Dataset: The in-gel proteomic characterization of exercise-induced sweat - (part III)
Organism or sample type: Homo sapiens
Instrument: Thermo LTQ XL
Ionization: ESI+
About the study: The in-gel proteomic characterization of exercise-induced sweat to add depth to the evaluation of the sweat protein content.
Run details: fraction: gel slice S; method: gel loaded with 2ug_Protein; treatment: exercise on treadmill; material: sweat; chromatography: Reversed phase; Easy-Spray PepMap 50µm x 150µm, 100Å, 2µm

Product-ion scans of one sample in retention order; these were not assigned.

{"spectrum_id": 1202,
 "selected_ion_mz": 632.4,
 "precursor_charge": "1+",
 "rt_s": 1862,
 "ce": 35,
 "peak_mz": [390.3,614.2,411.2,623.0,596.2,204.2,303.2,312.2,383.2,615.1,243.0,613.3,622.2,355.4,330.3,586.0,401.4,518.1,186.1,294.0,573.0,611.8,215.1,468.4,619.1,597.4,568.9,574.1,354.3,539.1,588.1,393.1,578.2,458.2,486.2,504.3],
 "rel": [100,75,36,31,24,22,17,16,16,16,14,13,11,11,10,9,8,8,7,7,7,6,6,6,6,6,6,6,6,5,5,5,5,5,5,5]}

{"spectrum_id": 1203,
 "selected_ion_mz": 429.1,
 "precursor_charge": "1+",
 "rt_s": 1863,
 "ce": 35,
 "peak_mz": [341.1,411.1,358.7,419.8,410.2,319.0,357.9],
 "rel": [100,10,7,7,6,5,4]}

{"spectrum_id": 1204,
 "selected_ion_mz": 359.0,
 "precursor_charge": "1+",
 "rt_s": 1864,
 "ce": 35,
 "peak_mz": [341.1,340.3,229.0,201.1,269.9,245.1,330.1,269.0,271.0,315.1,268.1,327.1,312.0,342.0,187.0,313.1,323.1,299.6,230.0,343.1,331.1,359.2,287.1,202.1],
 "rel": [100,57,43,26,21,17,12,10,10,9,9,9,6,6,5,5,5,4,4,4,3,3,3,3]}

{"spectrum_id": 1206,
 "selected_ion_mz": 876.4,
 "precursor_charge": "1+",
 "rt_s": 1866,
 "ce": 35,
 "peak_mz": [858.5,632.4,390.2,655.2,840.5,413.2,526.2,637.2,469.1,556.2,673.3,747.4,712.3,519.4,303.2],
 "rel": [100,36,12,8,7,7,6,5,5,4,4,4,4,3,3]}

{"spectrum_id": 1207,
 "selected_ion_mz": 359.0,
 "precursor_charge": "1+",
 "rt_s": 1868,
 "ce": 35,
 "peak_mz": [341.1,229.0,340.3,270.0,245.1,201.1,269.1,329.8,271.0,327.0,342.2,312.2,339.4,267.9,286.8,244.4,313.1,187.1,280.4,317.7,230.0,315.1,323.0,287.8,258.7,264.9],
 "rel": [100,45,41,21,20,18,14,12,7,6,6,6,6,5,5,5,4,4,4,4,4,4,4,3,3,3]}

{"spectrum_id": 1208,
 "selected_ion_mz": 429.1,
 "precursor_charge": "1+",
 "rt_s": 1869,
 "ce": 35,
 "peak_mz": [341.0,411.1,358.4,419.8,410.3,319.0],
 "rel": [100,11,11,7,7,6]}

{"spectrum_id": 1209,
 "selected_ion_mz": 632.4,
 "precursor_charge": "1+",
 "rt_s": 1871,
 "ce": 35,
 "peak_mz": [390.3,614.6,613.8,411.2,622.4,303.3,204.0,623.7,312.2,596.3,243.2,372.2,383.3,330.3,601.2,186.2,597.4,401.2,620.6,602.4,518.2,585.8,355.3,486.3,393.3,584.9,337.3,608.4,616.6,588.1,586.5,572.8,537.9,468.4,429.3,215.2],
 "rel": [100,60,57,35,34,31,18,16,16,15,14,13,12,12,11,10,9,9,8,8,8,8,7,6,6,6,6,6,6,5,5,5,5,5,5,5]}

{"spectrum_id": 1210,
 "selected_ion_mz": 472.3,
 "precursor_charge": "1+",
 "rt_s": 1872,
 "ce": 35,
 "peak_mz": [255.1,454.2,272.3,442.4,455.1,436.2,453.3,175.2,212.2,254.5,158.2,437.2,462.8,140.0,413.1,430.8,427.8,443.3,280.3,452.1,358.3,379.1,383.2,426.1,463.6,357.6,444.5,414.8,393.3,385.3,425.4,408.1,344.0,301.1,195.1,472.2],
 "rel": [100,75,37,29,20,18,17,14,12,11,10,10,10,10,10,9,9,8,8,7,6,5,5,5,5,5,5,5,4,4,4,3,3,3,3,3]}

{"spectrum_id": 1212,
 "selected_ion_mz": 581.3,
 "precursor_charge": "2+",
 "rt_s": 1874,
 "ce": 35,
 "peak_mz": [876.5,747.4,488.3,940.4,975.6,390.3,772.4,519.3,204.1,286.0,958.5,643.3,632.6,415.3,187.1,858.5,754.4,859.4,241.2,563.4,303.3,530.2,625.3,1015.6],
 "rel": [100,37,33,23,23,21,19,14,11,10,10,8,7,7,7,5,5,5,5,4,4,4,3,3]}

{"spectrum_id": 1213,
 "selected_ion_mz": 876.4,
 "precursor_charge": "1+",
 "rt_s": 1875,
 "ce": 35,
 "peak_mz": [858.5,632.5,390.3,655.4,526.1,840.5,413.3,637.3,747.6,303.2,556.3,538.2,673.3,519.3],
 "rel": [100,39,12,7,6,6,6,6,4,4,4,3,3,3]}

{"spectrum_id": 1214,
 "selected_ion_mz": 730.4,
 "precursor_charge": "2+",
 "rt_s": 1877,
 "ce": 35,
 "peak_mz": [876.5,1161.6,645.6,975.6,1046.6,584.4,632.4,713.3,674.0,747.5,877.5,828.6,390.3,414.3,1070.5,1256.7,1162.7,1047.7,712.5,711.9,636.7,721.6,711.2,485.4,396.3,585.5,858.6,1313.7,519.4,1238.9,829.5,1257.9,976.6,941.6,526.2,1052.6],
 "rel": [100,85,84,67,65,56,44,40,35,34,29,28,26,24,23,23,22,21,20,19,16,15,15,15,14,12,11,11,11,11,10,10,10,9,8,8]}

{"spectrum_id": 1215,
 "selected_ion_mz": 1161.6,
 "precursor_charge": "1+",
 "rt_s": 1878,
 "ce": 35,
 "peak_mz": [1046.6,1143.7,1144.7,698.4,454.2,632.4,940.4,772.4,841.3,859.5,747.5,876.5,811.4,643.3,355.0,390.3,1125.6,712.4,583.3,519.4,526.1,922.3,697.7,754.3,975.7,657.3,997.5,625.3,615.2,655.3,680.3,858.7,597.2,1015.5,566.2,528.2],
 "rel": [100,81,66,45,40,37,30,29,28,27,25,25,23,22,22,22,20,17,16,15,14,12,12,11,11,10,10,9,9,9,9,8,8,8,7,7]}

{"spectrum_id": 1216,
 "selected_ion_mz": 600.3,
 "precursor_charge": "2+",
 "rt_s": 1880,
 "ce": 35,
 "peak_mz": [591.5,582.2,583.2,536.3,542.9,533.8,527.6,540.8,568.2,536.9,479.0,534.4,1071.6,581.6,543.6,576.5,301.2,554.0,632.5,564.3,767.6,585.1,523.1,355.5,573.9,470.1,592.5,565.4],
 "rel": [100,31,29,16,14,10,7,7,6,6,6,6,6,5,5,5,5,4,4,4,4,4,4,4,4,4,3,3]}

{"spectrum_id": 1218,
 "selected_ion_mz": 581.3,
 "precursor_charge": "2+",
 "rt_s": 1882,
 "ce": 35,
 "peak_mz": [876.5,488.4,747.4,940.3,975.6,390.4,772.4,519.3,286.1,632.4,204.1,958.5,415.2,643.5,187.1,858.5,754.4,859.5,563.3,303.3,572.4,1015.4,530.3,625.2,922.3,241.3],
 "rel": [100,39,38,26,25,23,19,16,14,11,11,10,9,8,8,5,5,4,4,4,4,4,4,4,4,3]}

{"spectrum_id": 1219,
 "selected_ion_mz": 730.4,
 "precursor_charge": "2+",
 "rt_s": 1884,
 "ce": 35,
 "peak_mz": [876.4,1046.6,1161.7,645.5,975.6,632.4,674.0,584.4,712.4,1256.6,828.5,747.5,713.3,1070.6,721.6,414.3,485.3,877.5,1047.7,711.5,1162.6,646.1,390.4,976.6,396.3,858.6,941.6,1071.7,694.3,1143.6,1257.7,556.5,519.3,585.5,1313.7,693.6],
 "rel": [100,66,63,56,50,46,43,42,39,29,27,25,24,23,23,22,22,21,21,19,19,19,15,15,15,14,13,11,10,8,8,8,7,7,7,7]}

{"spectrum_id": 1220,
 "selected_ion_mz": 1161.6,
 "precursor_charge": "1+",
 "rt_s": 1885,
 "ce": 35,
 "peak_mz": [1046.6,1143.7,632.5,698.2,1144.6,940.5,841.6,811.4,390.4,454.1,583.2,1125.5,772.3,355.2,859.0,512.1,747.5,754.4,643.4,519.3,997.7,859.6,876.5,975.4,484.2,487.1,526.1,697.5,922.4,793.5,597.4,939.8,694.9,344.1,673.3,556.4],
 "rel": [100,90,55,53,43,40,38,34,31,30,30,25,25,22,22,21,16,15,15,15,14,13,13,12,12,11,10,10,10,9,9,9,8,8,8,8]}

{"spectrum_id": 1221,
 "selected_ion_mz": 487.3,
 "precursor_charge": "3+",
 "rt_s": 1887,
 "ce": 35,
 "peak_mz": [519.2,469.0,414.9,747.4,278.6,584.4,390.2,471.4,674.1,457.3,357.3,713.4,632.4,397.4,748.5,243.2,828.5,876.6,316.8,339.9,665.1,343.2,374.2,441.2,470.2,438.9,459.1,520.4,579.5,292.6,614.6,358.4,204.2,858.5,585.4,462.3],
 "rel": [100,89,66,62,48,43,42,41,39,34,30,24,24,23,22,21,20,20,20,15,15,12,12,12,11,11,11,11,11,11,11,10,10,10,10,10]}

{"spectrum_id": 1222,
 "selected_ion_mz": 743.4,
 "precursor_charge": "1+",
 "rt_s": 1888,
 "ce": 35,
 "peak_mz": [725.5,699.6,724.5,255.2,726.6,436.1,272.4,320.2,713.5,733.5,714.6,337.2,696.8,715.6,454.3,734.5,686.2,664.6,731.4,671.5,708.5,712.7,681.6,682.6,472.3,385.4,653.2,655.9,628.6,701.2,391.1,719.4,341.3,663.5,408.3,707.2],
 "rel": [100,39,25,20,16,14,12,12,11,10,10,9,7,7,6,6,6,6,6,6,6,6,6,6,5,5,5,5,4,4,4,4,4,4,4,4]}

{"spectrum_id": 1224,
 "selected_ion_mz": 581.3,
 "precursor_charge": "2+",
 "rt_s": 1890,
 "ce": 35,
 "peak_mz": [876.5,747.4,488.4,940.4,975.6,390.3,772.4,519.5,286.2,204.1,643.4,958.6,187.1,415.2,563.3,632.5,858.5,1015.5,303.3,859.5,754.4,241.2,572.3,922.3,957.9],
 "rel": [100,36,30,24,24,20,18,14,13,10,10,10,8,8,8,7,6,5,4,4,4,4,4,3,3]}

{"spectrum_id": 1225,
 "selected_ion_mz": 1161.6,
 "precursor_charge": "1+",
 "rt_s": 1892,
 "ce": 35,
 "peak_mz": [1143.6,1046.7,1144.7,698.3,632.4,841.3,390.5,811.2,772.4,747.5,859.4,454.2,940.1,754.3,958.5,1125.7,643.2,940.7,876.5,975.8,583.2,625.3,519.5,526.2,922.3,530.3,744.4,657.3,712.1,512.1,355.2,997.6,597.0,487.1,726.6,501.2],
 "rel": [100,77,71,65,44,30,29,27,27,24,23,22,21,20,19,17,15,14,13,13,13,12,11,11,11,10,10,10,10,9,9,9,9,8,8,8]}

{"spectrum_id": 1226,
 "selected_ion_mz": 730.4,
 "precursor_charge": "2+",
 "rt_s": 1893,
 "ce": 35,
 "peak_mz": [876.6,1161.6,1046.6,645.5,713.4,975.5,584.5,632.4,712.4,674.0,1256.7,414.2,1070.6,711.5,1162.7,877.6,747.4,390.2,828.5,1047.6,721.6,485.4,976.7,646.1,858.5,501.4,674.6,585.5,1257.8,1071.7,941.6,1238.7,875.9,396.3,636.9,519.4],
 "rel": [100,92,89,85,71,69,62,62,54,54,48,48,38,37,36,36,35,34,30,30,30,30,29,28,22,20,20,19,19,19,18,16,14,14,13,12]}

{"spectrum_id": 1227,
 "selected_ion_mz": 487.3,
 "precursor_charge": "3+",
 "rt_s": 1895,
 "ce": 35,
 "peak_mz": [519.4,469.1,747.4,414.7,584.4,457.5,390.2,278.7,471.4,674.0,357.2,632.4,713.4,876.5,374.3,340.1,397.3,536.0,468.3,243.2,645.7,441.2,470.1,451.1,520.4,828.4,585.4,343.3,438.9,358.2,674.6,579.4,204.1,475.6,472.0,316.7],
 "rel": [100,82,74,54,52,48,45,39,38,36,31,29,27,25,24,24,23,23,19,19,19,18,17,16,15,14,14,14,14,13,12,11,11,11,11,10]}

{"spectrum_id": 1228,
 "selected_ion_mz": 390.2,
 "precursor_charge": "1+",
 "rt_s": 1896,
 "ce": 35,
 "peak_mz": [204.1,186.0,372.1,129.1,337.1,354.1,187.0,371.3,373.1,355.2,147.1,169.0,303.2,348.6,130.2,325.2,296.0,159.1,261.0],
 "rel": [100,38,31,24,20,11,10,10,9,8,6,6,6,5,4,4,4,3,3]}

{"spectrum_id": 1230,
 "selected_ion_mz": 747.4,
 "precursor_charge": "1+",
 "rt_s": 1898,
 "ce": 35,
 "peak_mz": [632.5,729.5,390.3,730.5,526.3,427.1,519.3,303.3,498.3,583.3,397.0,229.1,358.0,711.5,728.6,412.0,243.1,445.3,702.5,501.4,544.4,601.3,480.9,499.3,355.4,633.1,413.1,301.1,712.5,439.2,525.4,565.3,337.4,312.1,372.1,395.3],
 "rel": [100,98,79,72,67,62,28,25,24,24,21,21,21,18,17,16,14,14,14,12,11,11,10,9,8,8,7,7,6,6,6,6,6,6,6,6]}

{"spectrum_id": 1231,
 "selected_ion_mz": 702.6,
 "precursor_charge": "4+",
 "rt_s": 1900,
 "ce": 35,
 "peak_mz": [903.9,865.6,864.9,689.7,874.7,894.3,871.1,869.0,691.8,893.5,898.1,666.2,827.2,842.2,684.3,803.0,888.7,835.8,685.1,859.4,670.5,898.8,765.0,675.1,674.0,899.6,809.2,678.3,687.1,841.5,649.4,663.0,667.1,861.7,669.6,694.2],
 "rel": [100,78,65,65,57,46,43,41,37,37,35,34,33,32,31,30,30,28,27,27,26,23,23,22,22,21,21,21,19,19,18,18,17,17,17,16]}

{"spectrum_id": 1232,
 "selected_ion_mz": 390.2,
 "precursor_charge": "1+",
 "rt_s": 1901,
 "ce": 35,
 "peak_mz": [204.1,186.1,129.0,372.2,337.3,187.1,371.5,373.1,349.0,147.2,355.3,354.2,159.1,130.1,169.1,303.1,346.9],
 "rel": [100,32,21,21,13,11,11,8,7,7,7,6,5,5,5,3,3]}

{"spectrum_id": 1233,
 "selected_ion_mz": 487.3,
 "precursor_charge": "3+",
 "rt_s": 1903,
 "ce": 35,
 "peak_mz": [519.3,469.2,278.7,414.7,390.3,584.5,747.5,674.1,471.5,468.3,632.5,357.3,876.4,243.1,457.3,713.4,340.0,828.4,459.2,441.1,536.0,204.2,451.4,619.8,343.2,645.6,858.6,374.3,467.1,470.4,443.2,462.6,397.4,520.4,600.3,429.3],
 "rel": [100,89,51,50,49,47,47,42,42,34,29,28,27,27,26,26,19,18,17,17,17,16,15,13,13,12,11,11,11,11,11,10,10,10,9,9]}

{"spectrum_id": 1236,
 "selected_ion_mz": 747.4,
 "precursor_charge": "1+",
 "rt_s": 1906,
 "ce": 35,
 "peak_mz": [632.4,390.3,730.4,729.6,526.2,427.1,519.5,728.7,445.3,498.2,358.2,229.0,303.3,711.5,501.4,412.2,397.1,243.0,601.3,583.4,702.2,544.4,516.3,614.3,663.5,439.4,508.4,565.2,703.4,413.1,409.0,452.1,701.3,372.2,355.3,499.4],
 "rel": [100,59,57,55,55,47,26,26,18,17,15,14,13,13,12,11,11,10,10,9,8,8,7,7,6,6,5,5,5,5,5,5,5,5,5,5]}

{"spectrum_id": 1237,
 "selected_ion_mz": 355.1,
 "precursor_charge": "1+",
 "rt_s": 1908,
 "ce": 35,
 "peak_mz": [267.0,285.0,337.1,339.2],
 "rel": [100,13,7,4]}

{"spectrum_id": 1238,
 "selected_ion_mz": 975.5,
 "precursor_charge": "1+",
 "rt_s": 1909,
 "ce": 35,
 "peak_mz": [957.6,632.5,512.4,754.4,747.5,625.1,390.2,655.3,526.2,939.5,772.4,673.3,519.3,511.5,736.5,956.9,413.1,726.4,640.4,487.0,953.4,344.1,641.2,541.3,964.1,637.2,439.2,876.4,596.8,494.3,366.2,383.2,415.2,793.4,469.1,911.6],
 "rel": [100,94,75,72,64,54,46,43,40,36,33,32,32,19,16,16,16,14,14,13,13,13,13,12,12,12,12,11,11,11,11,10,10,10,10,10]}

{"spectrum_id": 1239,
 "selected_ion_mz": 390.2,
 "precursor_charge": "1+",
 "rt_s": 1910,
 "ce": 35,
 "peak_mz": [204.1,186.1,371.8,129.0,337.2,372.5,354.1,187.2,371.2,147.0,373.1,355.2,169.1,303.2,331.1,159.1,130.1,261.2,343.6],
 "rel": [100,34,28,24,18,10,8,8,8,6,6,5,5,4,3,3,3,3,3]}

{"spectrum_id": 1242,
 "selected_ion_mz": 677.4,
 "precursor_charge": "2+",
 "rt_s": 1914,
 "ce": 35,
 "peak_mz": [575.4,563.8,619.0,921.6,1034.7,579.4,668.5,609.8,989.5,874.5,659.4,517.8,555.0,660.1,613.4,564.5,922.6,775.4,627.8,462.0,576.1,480.4,658.5,654.6,1149.7,561.6,566.5,604.8,822.4,503.9,365.2,990.5,496.1,804.6,518.6,302.2],
 "rel": [100,60,58,47,41,38,35,31,30,27,25,24,20,18,18,17,16,16,15,15,15,13,13,13,13,13,12,11,11,10,10,10,9,9,9,9]}

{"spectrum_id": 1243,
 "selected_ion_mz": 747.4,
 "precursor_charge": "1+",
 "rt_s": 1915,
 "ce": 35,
 "peak_mz": [632.5,729.6,390.3,730.5,427.1,526.3,728.8,711.4,445.2,519.2,412.0,397.0,583.3,498.1,229.1,243.1,702.4,303.3,501.3,358.3,509.2,703.5,413.2,544.2,516.2,700.7,499.3,601.3,663.3,712.3,352.0,556.3,713.4,283.0,371.9,734.9],
 "rel": [100,68,65,56,53,43,41,26,23,23,22,21,19,17,15,13,13,12,11,10,10,10,9,9,8,8,8,8,7,6,6,6,6,6,5,5]}

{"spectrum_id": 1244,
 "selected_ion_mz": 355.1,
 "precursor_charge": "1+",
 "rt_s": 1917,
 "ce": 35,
 "peak_mz": [267.1,284.9,337.0,339.0],
 "rel": [100,15,7,4]}

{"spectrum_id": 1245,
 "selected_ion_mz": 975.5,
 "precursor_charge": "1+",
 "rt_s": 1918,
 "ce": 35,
 "peak_mz": [747.5,957.6,632.3,754.4,512.1,939.7,390.3,673.4,772.5,655.5,526.3,625.4,956.9,637.2,624.8,487.4,943.5,627.3,736.5,640.6,469.4,944.3,926.5,811.3,641.5,312.2,623.2,586.1,945.8,937.7,344.3,727.3,712.6,876.4,936.1,358.1],
 "rel": [100,82,71,64,61,42,36,32,32,22,22,20,19,18,17,16,16,15,15,14,14,12,12,12,11,11,11,11,11,10,10,10,10,10,10,9]}

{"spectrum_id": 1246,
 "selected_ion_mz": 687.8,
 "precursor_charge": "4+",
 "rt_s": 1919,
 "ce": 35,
 "peak_mz": [845.6,651.9,884.0,849.4,669.6,807.2,855.0,879.2,822.0,783.4,874.4,855.8,676.7,663.5,675.1,851.1,816.3,873.6,670.5,655.8,668.8,750.8,667.7,877.6,868.2,651.0,878.4,641.1,884.9,869.2,789.2,883.0,672.2,660.4,822.7,672.8],
 "rel": [100,73,73,60,59,58,57,57,56,56,56,55,55,55,52,52,47,46,46,44,39,36,36,36,36,36,35,33,33,31,31,31,30,29,29,27]}

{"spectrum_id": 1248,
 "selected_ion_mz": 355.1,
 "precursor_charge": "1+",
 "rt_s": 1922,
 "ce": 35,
 "peak_mz": [267.0,284.9,337.1,339.1],
 "rel": [100,16,7,4]}

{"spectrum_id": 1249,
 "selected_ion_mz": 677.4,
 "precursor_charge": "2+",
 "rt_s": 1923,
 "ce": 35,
 "peak_mz": [575.3,619.1,563.9,1034.7,668.5,921.6,658.4,659.8,555.1,579.4,609.9,775.6,989.6,874.6,659.1,461.8,505.0,990.6,654.6,576.1,561.4,517.8,1149.6,564.6,822.6,503.9,613.7,640.9,610.6,518.6,628.0,971.6,667.9,707.4,922.2,1126.9],
 "rel": [100,66,58,46,38,33,32,31,30,30,27,20,19,18,18,18,18,16,16,15,15,14,14,13,13,12,12,11,11,11,10,9,9,9,8,8]}

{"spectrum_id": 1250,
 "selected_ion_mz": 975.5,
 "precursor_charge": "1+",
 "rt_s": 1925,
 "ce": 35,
 "peak_mz": [747.5,632.4,957.8,390.4,754.4,512.3,625.3,939.5,673.4,957.0,526.4,772.5,654.7,344.3,610.5,511.4,519.1,487.3,655.5,427.2,959.9,926.1,413.2,643.3,726.5,811.6,412.3,396.2,898.2,568.5,623.3,911.5,429.2,556.2,963.1,358.2],
 "rel": [100,92,71,60,54,52,47,35,32,30,27,22,16,14,14,13,13,13,12,12,12,11,11,11,11,10,10,10,10,10,10,10,9,9,9,9]}

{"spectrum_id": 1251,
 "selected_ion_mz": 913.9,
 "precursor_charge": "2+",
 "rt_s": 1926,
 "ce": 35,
 "peak_mz": [809.4,1000.5,887.3,896.2,722.6,895.6,1035.7,1087.4,791.5,901.6,990.4,1018.7,774.3,1105.4,891.1,891.9,982.5,903.1,799.5,900.3,810.5,869.2,877.4,1144.5,1001.6,647.4,860.4,874.4,844.4,904.2,805.2,956.7,882.9,1652.5,878.3,648.5],
 "rel": [100,44,28,28,18,16,12,12,12,11,10,9,9,8,7,7,7,6,6,6,6,6,5,5,4,4,4,4,4,4,4,4,4,4,4,4]}
